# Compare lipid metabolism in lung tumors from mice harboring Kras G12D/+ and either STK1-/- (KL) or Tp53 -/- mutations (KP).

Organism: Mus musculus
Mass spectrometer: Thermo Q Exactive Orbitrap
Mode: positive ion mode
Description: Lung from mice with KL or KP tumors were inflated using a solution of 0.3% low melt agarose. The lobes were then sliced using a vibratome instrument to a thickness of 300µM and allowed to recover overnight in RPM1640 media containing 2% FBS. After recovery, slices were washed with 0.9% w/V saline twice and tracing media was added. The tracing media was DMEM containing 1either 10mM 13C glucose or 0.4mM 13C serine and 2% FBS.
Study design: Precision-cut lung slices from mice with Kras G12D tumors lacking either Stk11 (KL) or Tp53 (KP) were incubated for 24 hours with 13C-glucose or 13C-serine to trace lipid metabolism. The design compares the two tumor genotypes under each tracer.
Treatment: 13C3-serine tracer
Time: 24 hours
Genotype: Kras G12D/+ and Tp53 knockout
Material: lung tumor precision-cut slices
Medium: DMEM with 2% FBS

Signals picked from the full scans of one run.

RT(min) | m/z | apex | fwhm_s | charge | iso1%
6.41 | 636.386 | 2.5e6 | 6 | 1 | 35
6.41 | 552.269 | 8.1e5 | 5 | 1 | 30
6.43 | 586.452 | 2.9e6 | 5 | 1 | 28
6.43 | 308.279 | 6.8e5 | 6 | 1 | 15
6.43 | 566.345 | 5.5e5 | 6 | 1 | 31
6.44 | 624.387 | 4.6e6 | 5 | 1 | 34
6.44 | 291.253 | 2.5e6 | 6 | 1 | 16
6.45 | 671.340 | 5.9e5 | 6 | 1 | 39
6.46 | 416.337 | 2.7e6 | 6 | 1 | 22
6.46 | 299.305 | 9.5e5 | 8 | 1 | 19
6.46 | 646.368 | 6.5e5 | 5 | 1 | 34
6.47 | 490.290 | 5.4e6 | 5 | 1 | 25
6.49 | 542.426 | 3.7e6 | 5 | 1 | 32
6.49 | 652.418 | 1.2e6 | 6 | 1 | 34
6.50 | 573.303 | 3.4e6 | 5 | 1 | 30
6.50 | 595.285 | 2.0e6 | 5 | 1 | 29
6.50 | 355.284 | 6.8e5 | 40 | 1 | 23
6.52 | 650.402 | 3.4e6 | 5 | 1 | 33
6.52 | 276.289 | 2.3e6 | 5 | 1 | 16
6.52 | 356.246 | 1.3e6 | 5 | 1 | 15
6.53 | 281.245 | 8.1e5 | 5 | 1 | 17
6.53 | 672.384 | 5.8e5 | 5 | 1 | 36
6.56 | 498.400 | 4.0e6 | 5 | 1 | 26
6.56 | 594.376 | 8.4e5 | 9 | 1 | 33
6.56 | 498.282 | 7.0e5 | 7 | 1 | 37
6.56 | 570.340 | 1.3e6 | 9 | 1 | 32
6.56 | 280.263 | 7.6e5 | 9 | 1 | 18
6.57 | 516.306 | 1.5e6 | 5 | - | -
6.57 | 298.274 | 9.5e5 | 10 | 1 | 20
6.59 | 634.452 | 5.8e5 | 6 | 1 | 34
6.60 | 542.324 | 8.2e5 | 5 | 1 | 28
6.62 | 584.473 | 7.2e5 | 5 | 1 | 31
6.63 | 303.289 | 3.8e6 | 5 | 1 | 18
6.63 | 467.276 | 3.4e6 | 5 | 1 | 24
6.63 | 485.287 | 3.1e6 | 5 | 1 | 24
6.63 | 313.273 | 2.4e6 | 6 | 1 | 20
6.63 | 383.246 | 2.3e6 | 5 | 1 | 19
6.63 | 320.316 | 2.3e6 | 5 | 1 | 18
6.63 | 507.269 | 1.8e6 | 5 | 1 | 21
6.63 | 449.266 | 1.4e6 | 5 | 1 | 21
6.63 | 258.243 | 1.3e6 | 5 | 1 | 17
6.63 | 400.272 | 1.1e6 | 5 | 1 | 20
6.63 | 405.228 | 1.0e6 | 5 | 1 | 19
6.63 | 620.403 | 5.7e5 | 5 | 1 | 30
6.63 | 454.373 | 3.3e6 | 6 | 1 | 24
6.63 | 540.447 | 1.7e6 | 5 | 1 | 29
6.64 | 496.420 | 3.0e6 | 5 | 1 | 28
6.64 | 674.400 | 2.3e6 | 5 | 1 | 36
6.64 | 433.331 | 2.0e6 | 5 | 1 | 23
6.64 | 473.323 | 1.3e6 | 5 | 1 | 25
6.64 | 590.426 | 6.4e5 | 7 | 1 | 31
6.64 | 451.341 | 6.3e5 | 6 | 1 | 27
6.65 | 452.394 | 3.3e6 | 5 | 1 | 26
6.65 | 576.377 | 1.1e6 | 5 | 1 | 29
6.65 | 482.287 | 6.6e5 | 5 | 1 | 29
6.66 | 364.342 | 4.3e6 | 5 | 1 | 21
6.66 | 347.315 | 3.7e6 | 5 | 1 | 20
6.66 | 444.299 | 3.6e6 | 5 | 1 | 22
6.66 | 408.368 | 3.5e6 | 5 | 1 | 22
6.66 | 532.351 | 3.4e6 | 5 | 1 | 26
6.66 | 449.254 | 1.7e6 | 5 | 1 | 22
6.66 | 391.341 | 1.6e6 | 6 | 1 | 22
6.66 | 493.280 | 1.1e6 | 5 | 1 | 25
6.66 | 457.349 | 7.7e5 | 5 | 1 | 27
6.66 | 351.298 | 7.6e5 | 7 | 1 | 20
6.67 | 488.325 | 5.0e6 | 5 | 1 | 23
6.67 | 500.276 | 8.5e5 | 6 | 1 | 27
6.67 | 386.326 | 6.5e5 | 6 | 1 | 19
6.68 | 582.376 | 1.8e6 | 6 | 1 | 31
6.69 | 581.308 | 1.9e6 | 5 | 1 | 25
6.69 | 599.319 | 1.0e6 | 6 | 1 | 29
6.69 | 621.300 | 5.7e5 | 5 | 1 | 39
6.70 | 487.355 | 3.1e6 | 5 | 1 | 25
6.70 | 339.289 | 9.3e5 | 9 | 1 | 30
6.70 | 482.324 | 1.7e6 | 5 | 1 | 23
6.70 | 678.433 | 7.0e5 | 5 | 1 | 35
6.71 | 410.347 | 2.4e6 | 6 | 1 | 20
6.71 | 546.399 | 8.5e5 | 6 | 1 | 31
6.73 | 403.232 | 3.0e6 | 5 | 1 | 23
6.73 | 570.339 | 2.1e6 | 5 | 1 | 27
6.73 | 329.159 | 1.4e6 | 5 | 1 | 18
6.73 | 527.308 | 6.8e5 | 7 | 1 | 24
6.73 | 361.222 | 6.5e5 | 4 | 1 | 21
6.74 | 524.298 | 3.6e6 | 7 | 1 | 26
6.74 | 442.352 | 8.9e5 | 7 | 1 | 32
6.74 | 546.280 | 5.9e5 | 7 | 1 | 35
6.75 | 610.407 | 1.3e6 | 5 | 1 | 35
6.75 | 397.331 | 1.0e6 | 13 | 1 | 24
6.75 | 372.347 | 5.6e5 | 6 | 1 | 30
6.76 | 516.306 | 5.6e6 | 7 | 1 | 26
6.76 | 596.391 | 3.9e6 | 5 | 1 | 32
6.76 | 704.389 | 1.7e6 | 6 | 1 | 37
6.76 | 725.481 | 1.2e6 | 5 | 1 | 37
6.76 | 618.374 | 7.4e5 | 6 | 1 | 43
6.76 | 272.258 | 7.1e5 | 5 | 1 | 16
6.77 | 348.274 | 8.0e5 | 6 | 1 | 20
6.77 | 710.397 | 6.7e5 | 7 | - | -
6.78 | 445.308 | 9.1e5 | 5 | 1 | 22
6.78 | 502.373 | 8.0e5 | 7 | - | -
6.78 | 644.494 | 5.6e5 | 6 | 1 | 35
6.79 | 366.321 | 1.2e6 | 6 | 1 | 18
6.80 | 349.294 | 1.4e6 | 5 | 1 | 17
6.80 | 555.376 | 6.2e5 | 5 | 1 | 37
6.81 | 528.293 | 5.8e5 | 5 | 1 | 27
6.82 | 452.277 | 2.1e6 | 7 | 1 | 25
6.82 | 493.292 | 6.5e5 | 5 | - | -
6.83 | 511.303 | 7.0e5 | 5 | 1 | 28
6.83 | 559.324 | 2.4e6 | 5 | 1 | 25
6.83 | 692.449 | 1.2e6 | 6 | 1 | 42
6.83 | 690.433 | 7.8e5 | 5 | 1 | 42
6.84 | 313.321 | 2.7e6 | 14 | 1 | 19
6.85 | 542.321 | 2.1e6 | 5 | 1 | 30
6.85 | 627.386 | 1.6e6 | 5 | 1 | 28
6.86 | 332.320 | 1.6e6 | 7 | 1 | 18
6.86 | 600.467 | 7.8e5 | 6 | 1 | 29
6.86 | 590.321 | 6.6e5 | 5 | - | -
6.87 | 568.339 | 4.7e6 | 5 | 1 | 31
6.87 | 566.321 | 2.8e6 | 5 | 1 | 31
6.87 | 448.342 | 2.6e6 | 6 | 1 | 29
6.87 | 454.329 | 8.9e5 | 6 | 1 | 21
6.88 | 574.339 | 5.4e6 | 5 | 1 | 28
6.88 | 592.350 | 2.9e6 | 5 | 1 | 29
6.88 | 614.332 | 1.4e6 | 5 | 1 | 29
6.88 | 398.326 | 7.2e5 | 7 | 1 | 14
6.88 | 458.347 | 6.4e5 | 6 | 1 | 25
6.89 | 504.306 | 9.6e5 | 5 | 1 | 22
6.89 | 486.349 | 8.6e5 | 5 | - | -
6.90 | 509.337 | 3.0e6 | 6 | 1 | 24
6.90 | 305.268 | 1.8e6 | 5 | 1 | 16
6.90 | 322.295 | 5.9e5 | 5 | 1 | 18
6.91 | 680.449 | 7.1e5 | 6 | 1 | 46
6.92 | 556.441 | 1.1e6 | 5 | 1 | 32
6.92 | 539.311 | 7.7e5 | 7 | 1 | 29
6.93 | 517.329 | 5.6e6 | 8 | 1 | 26
6.93 | 478.293 | 3.2e6 | 6 | 1 | 25
6.93 | 467.373 | 1.4e6 | 8 | 1 | 27
6.93 | 661.368 | 7.9e5 | 7 | 1 | 33
6.93 | 639.386 | 7.7e5 | 7 | 1 | 36
6.93 | 656.413 | 7.1e5 | 7 | 1 | 31
6.93 | 621.376 | 6.8e5 | 7 | 1 | 35
6.94 | 624.423 | 1.5e6 | 5 | 1 | 34
6.95 | 548.274 | 6.7e5 | 5 | - | -
6.95 | 646.405 | 6.1e5 | 6 | 1 | 32
6.96 | 526.292 | 4.7e6 | 6 | 1 | 31
6.96 | 361.273 | 8.3e5 | 5 | 1 | 22
6.97 | 348.274 | 3.4e6 | 5 | 1 | 18
6.97 | 524.274 | 2.4e6 | 5 | 1 | 29
6.97 | 668.413 | 1.2e6 | 6 | 1 | 35
6.97 | 467.290 | 8.3e5 | 5 | 1 | 17
6.97 | 410.266 | 6.6e5 | 5 | 1 | 22
6.98 | 311.294 | 2.7e6 | 5 | 1 | 23
6.98 | 728.446 | 1.5e6 | 5 | 1 | 38
6.99 | 706.464 | 5.1e6 | 5 | 1 | 38
6.99 | 666.397 | 1.0e6 | 6 | 1 | 36
7.00 | 512.415 | 1.5e6 | 5 | 1 | 27
7.00 | 261.242 | 1.2e6 | 5 | 1 | 17
7.01 | 504.334 | 4.6e6 | 5 | 1 | 25
7.01 | 486.323 | 4.2e6 | 5 | 1 | 24
7.01 | 526.315 | 1.6e6 | 6 | 1 | 25
7.01 | 468.313 | 1.4e6 | 5 | 1 | 30
7.02 | 332.320 | 1.9e6 | 5 | 1 | 22
7.03 | 590.321 | 2.3e6 | 6 | 1 | 28
7.03 | 413.289 | 1.1e6 | 5 | 1 | 25
7.03 | 448.326 | 7.1e5 | 5 | 1 | 18
7.03 | 654.433 | 5.8e5 | 6 | 1 | 41
7.04 | 603.387 | 5.2e5 | 6 | 1 | 34
7.04 | 582.295 | 7.3e5 | 6 | 1 | 30
7.06 | 652.418 | 8.6e5 | 9 | 1 | 38
7.06 | 415.320 | 6.1e5 | 6 | 1 | 27
7.07 | 648.422 | 6.4e5 | 16 | - | -
7.08 | 468.389 | 2.2e6 | 5 | 1 | 23
7.08 | 634.407 | 6.3e5 | 7 | 1 | 35
7.09 | 716.446 | 9.6e5 | 5 | 1 | 39
7.09 | 650.402 | 6.8e5 | 10 | 1 | 51
7.10 | 694.464 | 2.8e6 | 6 | 1 | 40
7.10 | 548.274 | 1.4e6 | 6 | 1 | 33
7.10 | 500.274 | 6.8e5 | 6 | 1 | 27
7.10 | 368.315 | 6.3e5 | 8 | 1 | 29
7.11 | 624.386 | 3.3e6 | 6 | 1 | 32
7.11 | 341.304 | 1.4e6 | 7 | 1 | 21
7.11 | 484.282 | 5.6e5 | 6 | 1 | 30
7.11 | 570.355 | 5.4e5 | 5 | - | -
7.11 | 524.274 | 4.7e6 | 7 | 1 | 26
7.12 | 422.323 | 1.2e6 | 6 | 1 | 27
7.12 | 636.386 | 5.9e5 | 11 | - | -
7.13 | 610.407 | 1.7e6 | 5 | 1 | 34
7.13 | 555.387 | 9.9e5 | 6 | 1 | 30
7.14 | 534.295 | 1.1e6 | 7 | 1 | 26
7.14 | 427.305 | 1.1e6 | 6 | 1 | 29
7.17 | 289.323 | 2.8e6 | 10 | - | -
7.17 | 424.363 | 2.4e6 | 5 | 1 | 20
7.17 | 660.384 | 1.3e6 | 6 | 1 | 29
7.17 | 508.339 | 1.1e6 | 8 | - | -
7.18 | 282.279 | 3.9e6 | 9 | 1 | 20
7.18 | 307.333 | 3.3e6 | 10 | 1 | 20
7.20 | 300.289 | 4.3e6 | 9 | 1 | 20
7.20 | 652.454 | 2.3e6 | 5 | 1 | 36
7.20 | 546.355 | 1.2e6 | 6 | 1 | 38
7.20 | 439.341 | 8.2e5 | 6 | 1 | 32
7.21 | 699.371 | 1.3e6 | 7 | 1 | 36
